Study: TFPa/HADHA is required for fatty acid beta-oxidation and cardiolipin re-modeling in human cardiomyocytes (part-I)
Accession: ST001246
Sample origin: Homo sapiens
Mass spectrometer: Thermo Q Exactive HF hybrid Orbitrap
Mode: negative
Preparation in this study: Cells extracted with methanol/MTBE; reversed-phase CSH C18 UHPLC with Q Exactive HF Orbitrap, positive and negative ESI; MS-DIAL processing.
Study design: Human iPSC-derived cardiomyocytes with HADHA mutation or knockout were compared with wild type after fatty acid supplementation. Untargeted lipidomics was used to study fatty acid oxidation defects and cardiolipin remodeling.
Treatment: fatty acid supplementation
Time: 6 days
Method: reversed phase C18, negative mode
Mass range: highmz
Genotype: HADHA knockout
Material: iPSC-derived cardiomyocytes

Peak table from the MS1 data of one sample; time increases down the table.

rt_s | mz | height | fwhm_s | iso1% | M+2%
360 | 1530.148 | 2.4e5 | 2 | 99 | 53
360 | 1579.216 | 3.1e5 | 3 | 99 | 52
360 | 1496.107 | 2.4e5 | 3 | 92 | -
360 | 1657.286 | 1.7e5 | 4 | 108 | 61
362 | 1564.131 | 7.0e5 | 4 | 100 | 51
363 | 1556.164 | 3.6e6 | 4 | 96 | 49
363 | 1538.117 | 2.1e6 | 3 | 95 | 46
363 | 1634.231 | 9.6e5 | 4 | 101 | 55
363 | 1582.178 | 8.0e5 | 5 | 100 | 54
363 | 1620.216 | 4.5e5 | 5 | 112 | 61
363 | 1319.098 | 1.5e5 | 3 | 93 | -
363 | 1522.121 | 3.0e5 | 6 | 95 | 49
363 | 1638.157 | 3.0e5 | 5 | 106 | 59
363 | 1560.096 | 2.6e5 | 4 | 104 | 53
363 | 1660.247 | 1.6e5 | 3 | - | -
364 | 1661.250 | 1.6e5 | 3 | - | -
365 | 1488.101 | 6.8e5 | 3 | 93 | 45
365 | 1507.152 | 6.4e5 | 3 | 49 | 18
366 | 1510.079 | 2.0e5 | 2 | 91 | -
366 | 1438.086 | 5.2e5 | 2 | 90 | 40
366 | 1460.068 | 2.5e5 | 2 | 86 | 39
368 | 1472.107 | 5.9e5 | 3 | 92 | 45
368 | 1494.087 | 2.4e5 | 2 | 91 | -
368 | 1284.083 | 2.3e5 | 2 | 83 | 38
368 | 1486.083 | 1.8e5 | 2 | 90 | -
368 | 1464.102 | 4.5e5 | 3 | 92 | 44
368 | 1566.185 | 1.6e5 | 4 | 93 | -
369 | 1506.126 | 1.7e6 | 4 | 94 | 45
369 | 1528.109 | 3.4e5 | 5 | 103 | 58
369 | 1520.102 | 8.3e5 | 5 | 92 | 61
370 | 1498.122 | 4.7e6 | 4 | 94 | 46
370 | 1310.098 | 2.3e6 | 3 | 87 | 39
370 | 1318.103 | 2.1e6 | 3 | 87 | 40
370 | 1512.098 | 6.0e5 | 5 | - | -
370 | 1514.105 | 3.4e5 | 5 | - | -
370 | 1490.117 | 3.4e6 | 4 | 94 | 46
370 | 1509.188 | 1.6e5 | 3 | 70 | 27
371 | 1344.118 | 1.5e5 | 3 | 82 | 41
372 | 1335.851 | 3.0e6 | 5 | 76 | 35
372 | 1395.873 | 1.6e6 | 4 | 79 | 36
372 | 1524.136 | 1.1e6 | 4 | 99 | 47
372 | 1516.130 | 6.2e5 | 3 | 88 | 44
372 | 1513.101 | 5.8e5 | 5 | - | -
372 | 1381.857 | 5.6e5 | 4 | 77 | 37
372 | 1532.143 | 4.5e5 | 4 | 105 | 45
372 | 1538.113 | 1.7e5 | 3 | 77 | 95
373 | 1371.826 | 8.4e5 | 4 | - | -
373 | 1373.830 | 6.6e5 | 4 | - | -
373 | 1370.861 | 5.3e5 | 4 | - | -
373 | 1311.843 | 4.7e5 | 4 | - | -
373 | 1398.851 | 3.0e5 | 3 | 76 | 31
373 | 1547.121 | 2.7e5 | 3 | 65 | 33
373 | 1356.845 | 2.0e5 | 4 | - | -
373 | 1463.861 | 1.4e5 | 3 | 72 | 34
373 | 1375.834 | 1.3e5 | 4 | 31 | -
373 | 1309.836 | 1.4e6 | 4 | 74 | -
373 | 1372.830 | 8.2e5 | 3 | - | -
373 | 1369.857 | 7.0e5 | 4 | - | -
373 | 1345.813 | 6.1e5 | 3 | 74 | 58
373 | 1374.832 | 3.6e5 | 4 | - | -
373 | 1546.119 | 2.8e5 | 3 | - | -
373 | 1355.841 | 2.5e5 | 4 | - | -
373 | 1550.148 | 1.7e5 | 4 | - | -
373 | 1312.845 | 1.6e5 | 4 | 25 | -
373 | 1559.165 | 1.5e5 | 4 | - | -
374 | 1211.750 | 2.0e5 | 4 | 67 | -
378 | 1574.147 | 1.3e5 | 4 | 75 | -
379 | 1580.139 | 4.1e5 | 3 | 100 | 59
379 | 1558.157 | 9.3e5 | 3 | 96 | 52
379 | 1535.155 | 2.8e5 | 4 | 34 | -
379 | 1550.156 | 2.6e5 | 4 | 93 | 45
379 | 1215.783 | 2.4e5 | 13 | 74 | 29
379 | 1525.144 | 2.1e5 | 4 | - | -
380 | 1532.143 | 1.2e6 | 3 | 100 | 54
380 | 1554.123 | 5.6e5 | 3 | 105 | 59
380 | 1506.128 | 5.2e5 | 3 | 97 | 54
380 | 1528.108 | 2.3e5 | 4 | - | -
380 | 1524.140 | 2.1e5 | 4 | - | -
380 | 1530.116 | 1.3e5 | 4 | - | -
380 | 1529.111 | 2.4e5 | 4 | - | -
380 | 1526.192 | 2.1e5 | 3 | 84 | 38
381 | 1500.177 | 2.0e5 | 3 | 96 | 52
382 | 1317.120 | 1.4e5 | 2 | 90 | -
385 | 1406.097 | 1.6e5 | 3 | 92 | 44
386 | 1432.113 | 4.5e5 | 3 | 92 | 40
386 | 1454.094 | 3.0e5 | 3 | 95 | 48
387 | 1510.158 | 1.3e5 | 4 | 84 | 43
388 | 1480.109 | 6.8e5 | 3 | 93 | 51
388 | 1458.128 | 1.3e6 | 3 | 88 | 44
388 | 1484.141 | 2.5e5 | 5 | - | -
390 | 1548.135 | 5.4e5 | 3 | 97 | 52
390 | 1485.146 | 2.1e5 | 4 | 49 | 18
390 | 1526.154 | 1.1e6 | 3 | 93 | 48
390 | 1594.178 | 4.0e5 | 2 | 108 | 55
390 | 1616.161 | 2.0e5 | 2 | 103 | 56
390 | 1552.166 | 1.9e5 | 3 | 85 | 40
390 | 1556.246 | 1.8e5 | 4 | 101 | 58
391 | 1623.240 | 1.4e5 | 2 | 150 | -
391 | 1541.237 | 9.1e5 | 2 | 101 | 53
391 | 1691.265 | 1.5e5 | 2 | 104 | 65
